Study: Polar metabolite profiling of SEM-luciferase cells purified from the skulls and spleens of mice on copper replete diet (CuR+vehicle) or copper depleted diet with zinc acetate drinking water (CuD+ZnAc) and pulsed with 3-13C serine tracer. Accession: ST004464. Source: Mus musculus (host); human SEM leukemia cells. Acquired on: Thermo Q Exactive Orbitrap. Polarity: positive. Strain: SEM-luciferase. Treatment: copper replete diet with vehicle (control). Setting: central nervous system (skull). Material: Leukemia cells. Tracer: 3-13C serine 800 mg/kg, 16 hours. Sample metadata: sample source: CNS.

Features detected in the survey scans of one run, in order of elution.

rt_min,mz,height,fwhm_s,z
0.15,71.938,1.0e6,5,-
0.15,647.380,1.6e5,21,-
0.23,71.938,1.3e6,30,-
0.27,228.155,1.2e5,19,-
0.27,179.034,1.2e5,20,-
0.33,98.071,5.1e5,5,-
0.50,234.913,3.6e5,96,-
0.54,71.939,1.3e6,22,-
0.54,725.457,1.2e5,14,-
0.56,162.091,1.2e5,29,-
0.58,647.380,1.8e5,13,-
0.58,269.099,1.4e5,59,-
0.66,309.215,1.2e5,47,-
0.80,103.086,1.8e5,11,-
0.80,250.886,1.7e5,92,-
0.80,74.098,1.3e5,8,-
0.82,71.939,1.3e6,19,-
0.82,445.309,1.3e5,60,-
0.91,290.231,1.2e5,33,-
0.93,72.050,5.5e5,62,-
0.93,354.175,1.4e5,84,-
0.97,85.076,8.6e5,6,-
1.03,182.080,1.2e5,49,-
1.05,71.939,1.3e6,13,-
1.05,250.171,4.5e5,82,-
1.07,357.130,2.6e5,80,-
1.07,439.356,1.3e5,36,-
1.07,483.379,1.1e5,84,-
1.13,71.939,1.2e6,14,-
1.13,85.076,1.1e6,7,-
1.13,98.071,1.0e6,7,-
1.13,126.102,3.1e5,7,-
1.13,99.091,1.4e5,23,-
1.13,156.076,1.3e5,19,-
1.17,87.091,5.3e5,7,-
1.17,182.164,3.1e5,98,-
1.21,267.188,1.3e5,87,-
1.22,71.939,1.2e6,30,-
1.22,160.901,1.7e5,73,-
1.24,98.071,9.5e5,5,-
